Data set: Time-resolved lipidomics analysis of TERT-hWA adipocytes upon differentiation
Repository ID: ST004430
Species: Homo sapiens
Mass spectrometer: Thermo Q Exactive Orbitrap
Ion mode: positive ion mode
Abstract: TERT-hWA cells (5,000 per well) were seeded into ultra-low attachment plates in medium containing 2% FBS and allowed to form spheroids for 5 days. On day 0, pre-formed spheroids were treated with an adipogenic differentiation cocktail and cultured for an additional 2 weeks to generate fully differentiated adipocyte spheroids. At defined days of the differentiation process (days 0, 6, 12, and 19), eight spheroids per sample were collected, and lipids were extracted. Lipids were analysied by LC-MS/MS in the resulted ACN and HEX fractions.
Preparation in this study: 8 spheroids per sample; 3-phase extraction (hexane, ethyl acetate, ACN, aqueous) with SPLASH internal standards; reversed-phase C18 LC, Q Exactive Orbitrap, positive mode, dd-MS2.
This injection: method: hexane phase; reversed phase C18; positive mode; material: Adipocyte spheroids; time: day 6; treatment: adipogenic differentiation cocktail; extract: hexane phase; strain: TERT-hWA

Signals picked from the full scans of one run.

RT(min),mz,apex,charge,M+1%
15.97,317.3054,4.1e4,-,-
16.02,790.6927,1.6e5,1,45
16.02,888.7666,8.4e4,-,-
16.02,478.1788,4.8e4,-,-
16.02,366.2645,4.6e4,-,-
16.06,834.6417,1.5e5,1,57
16.06,855.5705,8.4e4,-,-
16.06,862.6724,6.8e4,-,-
16.06,337.2352,5.0e4,-,-
16.06,429.2616,4.4e4,-,-
16.06,460.3063,4.4e4,-,-
16.06,332.9995,4.2e4,-,-
16.06,787.8424,4.1e4,-,-
16.11,843.6494,8.4e4,-,-
16.11,768.6518,8.3e4,-,-
16.11,838.6946,7.2e4,-,-
16.11,842.6937,6.1e4,-,-
16.11,886.7714,3.9e4,-,-
16.15,731.5596,1.2e5,-,-
16.15,658.6123,8.4e4,-,-
16.15,636.6303,6.2e4,-,-
16.15,420.9687,3.7e4,-,-
16.15,258.2069,3.2e4,-,-
16.20,884.6199,1.0e5,-,-
16.20,889.5750,6.3e4,-,-
16.24,788.6771,1.8e5,1,54
16.24,685.5178,1.6e5,1,45
16.24,692.6200,1.6e5,1,51
16.24,545.4577,8.2e4,-,-
16.24,809.6068,7.3e4,-,-
16.24,563.8220,5.7e4,-,-
16.24,684.6148,4.8e4,-,-
16.24,283.1515,4.5e4,-,-
16.24,317.1942,3.8e4,-,-
16.24,258.1704,3.5e4,-,-
16.33,793.6333,1.6e5,1,59
16.33,385.2354,5.0e4,-,-
16.33,330.3006,4.3e4,-,-
16.33,355.2823,3.4e4,-,-
16.37,647.5594,1.8e5,1,42
16.37,757.5754,1.7e5,1,51
16.37,642.6042,8.2e4,-,-
16.37,924.6518,5.2e4,-,-
16.37,765.6778,5.2e4,-,-
16.37,456.2304,4.0e4,-,-
16.37,334.8374,3.9e4,-,-
16.37,362.7594,3.9e4,-,-
16.37,838.7500,3.9e4,-,-
16.42,820.6527,5.1e4,-,-
16.42,277.2163,4.4e4,-,-
16.42,359.2544,4.1e4,-,-
16.46,869.6648,1.3e5,1,63
16.46,864.7096,1.3e5,-,-
16.46,885.6380,7.3e4,-,-
16.46,329.2302,5.9e4,-,-
16.46,293.1733,5.8e4,-,-
16.46,563.3705,4.0e4,-,-
16.46,375.2146,3.9e4,-,-
16.46,278.2693,3.7e4,-,-
16.46,384.3477,3.6e4,-,-
16.46,283.1904,3.6e4,-,-
16.46,329.1577,3.5e4,-,-
16.46,402.3584,3.4e4,-,-
16.50,311.1471,5.1e4,-,-
16.55,750.6622,8.8e4,1,56
16.55,755.6171,8.1e4,-,-
16.55,384.2080,7.2e4,-,-
16.55,567.8924,4.1e4,-,-
16.55,507.8598,3.7e4,-,-
16.55,513.3719,3.1e4,-,-
16.59,781.6329,5.9e4,-,-
16.59,385.7758,4.4e4,-,-
16.64,393.2993,2.2e5,-,-
16.64,895.7367,1.2e5,1,52
16.64,776.6773,5.7e4,-,-
16.64,283.9733,3.5e4,-,-
16.68,819.6488,9.8e4,-,-
16.68,391.1076,6.2e4,-,-
16.68,271.1155,6.0e4,-,-
16.68,434.7808,5.4e4,-,-
16.68,488.9562,4.1e4,-,-
16.68,381.3414,3.9e4,-,-
16.73,920.3127,1.6e5,1,80
16.73,745.5748,8.8e4,-,-
16.73,735.6294,5.4e4,-,-
16.73,816.7084,4.7e4,-,-
16.73,385.1542,4.5e4,-,-
16.73,541.4511,4.0e4,-,-
16.73,835.6214,4.0e4,-,-
16.73,352.1031,3.8e4,-,-
16.73,567.5741,3.5e4,-,-
16.77,737.5738,2.2e5,1,47
16.77,964.7860,4.8e4,-,-
16.77,295.1519,4.4e4,-,-
16.77,389.2543,4.3e4,-,-
16.77,421.8890,3.5e4,-,-
16.81,732.6178,1.5e5,1,48
16.81,869.7192,1.4e5,1,55
16.81,897.7529,1.2e5,1,58
16.81,864.7655,1.1e5,-,-
